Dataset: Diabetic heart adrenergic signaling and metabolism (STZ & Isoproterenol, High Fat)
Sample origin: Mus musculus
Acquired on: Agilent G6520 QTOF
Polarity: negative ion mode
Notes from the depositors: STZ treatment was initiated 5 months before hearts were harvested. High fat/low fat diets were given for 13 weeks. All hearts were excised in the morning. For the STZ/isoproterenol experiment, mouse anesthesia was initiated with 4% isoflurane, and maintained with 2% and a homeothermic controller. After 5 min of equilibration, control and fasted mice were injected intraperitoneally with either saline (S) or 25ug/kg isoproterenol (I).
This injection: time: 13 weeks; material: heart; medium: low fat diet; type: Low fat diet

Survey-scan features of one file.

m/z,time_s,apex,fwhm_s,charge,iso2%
582.960,1305,1.2e3,19,-,-
422.956,1305,8.5e2,27,-,-
737.027,1305,8.3e2,22,-,-
640.925,1306,1.8e3,16,-,-
564.946,1306,1.5e3,15,1,-
371.016,1306,1.3e3,29,-,-
192.987,1306,1.3e3,9,-,-
386.988,1306,1.2e3,29,-,-
1067.078,1306,9.4e2,21,1,-
450.002,1306,8.9e2,10,-,-
452.003,1306,8.6e2,17,-,-
466.981,1307,2.5e3,25,-,-
719.040,1307,2.2e3,18,-,-
703.058,1307,1.5e3,25,-,-
658.938,1307,1.4e3,16,1,-
256.231,1307,9.3e2,40,-,-
739.034,1308,3.4e3,23,1,16
432.994,1308,1.3e3,28,-,-
138.976,1308,1.2e3,28,-,-
390.995,1309,2.5e3,28,-,-
420.960,1309,1.5e3,31,-,-
756.025,1309,1.2e3,24,-,-
136.030,1309,8.5e2,13,-,-
693.954,1309,8.5e2,47,-,-
602.907,1311,7.8e2,15,-,-
524.934,1312,2.1e3,13,1,25
159.888,1313,2.2e3,14,-,-
178.885,1313,2.1e3,13,-,-
135.891,1313,2.0e3,10,-,-
270.885,1313,1.7e3,13,-,-
428.828,1313,1.5e3,16,1,-
114.931,1313,8.7e2,10,-,-
177.891,1314,2.3e3,13,-,-
117.926,1314,1.2e3,12,-,-
192.907,1315,3.4e3,12,-,-
132.898,1315,9.2e2,7,-,-
376.850,1315,8.9e2,9,-,-
312.896,1320,1.4e3,11,-,-
346.053,1321,8.8e2,12,-,-
637.098,1323,1.0e3,6,-,-
303.076,1324,2.9e3,10,-,-
285.065,1324,1.8e3,9,-,-
96.006,1324,1.4e3,7,-,-
132.027,1325,3.4e3,9,-,-
115.001,1325,1.3e3,9,-,-
173.054,1325,1.3e3,6,-,-
332.856,1325,8.7e2,10,-,-
405.064,1326,3.8e3,6,1,-
168.026,1326,2.3e3,7,-,-
311.042,1326,1.4e3,6,-,-
227.062,1326,1.3e3,7,-,-
317.097,1326,9.0e2,5,-,-
124.004,1327,1.0e3,8,-,-
202.029,1327,9.5e2,11,-,-
597.134,1328,3.2e3,6,1,-
588.132,1328,2.6e3,6,1,-
331.074,1328,1.8e3,11,-,-
684.123,1329,2.5e3,10,1,-
397.994,1329,1.3e3,5,-,-
122.966,1329,1.2e3,24,-,-
686.111,1330,1.5e3,8,-,-
513.977,1330,1.4e3,9,1,-
704.098,1330,8.5e2,9,-,-
116.927,1331,1.4e3,17,-,-
137.023,1331,8.5e2,9,-,-
487.271,1332,8.5e2,53,-,-
280.229,1334,1.1e3,31,-,-
461.266,1334,8.9e2,14,-,-
338.885,1334,8.6e2,15,-,-
189.038,1335,9.1e2,8,-,-
337.891,1336,1.4e3,33,-,-
203.052,1336,1.1e3,14,-,-
214.910,1337,1.9e3,29,-,-
253.032,1338,1.6e3,6,-,-
282.246,1338,8.2e2,14,-,-
293.885,1339,1.1e3,20,-,-
138.941,1339,9.1e2,9,-,-
370.860,1339,8.0e2,28,-,-
332.024,1340,1.3e3,11,-,-
260.912,1341,7.7e2,8,-,-
687.039,1342,8.8e2,13,-,-
239.017,1342,8.0e2,9,-,-
134.892,1343,1.1e3,37,-,-
332.852,1344,9.0e2,18,-,-
346.052,1344,8.2e2,21,-,-
311.900,1344,7.7e2,45,-,-
366.883,1345,8.8e2,10,-,-
386.979,1346,2.6e3,8,1,-
579.015,1346,2.3e3,9,-,-
309.004,1346,1.6e3,7,-,-
580.029,1346,1.2e3,9,1,-
338.889,1346,1.1e3,41,-,-
314.897,1346,8.2e2,14,-,-
125.021,1347,1.1e3,10,-,-
129.017,1350,1.8e3,13,-,-
440.865,1350,9.0e2,37,-,-
112.009,1350,8.8e2,9,-,-
379.982,1351,2.0e3,12,-,-
380.982,1351,1.9e3,12,-,-
411.070,1351,1.4e3,10,-,-
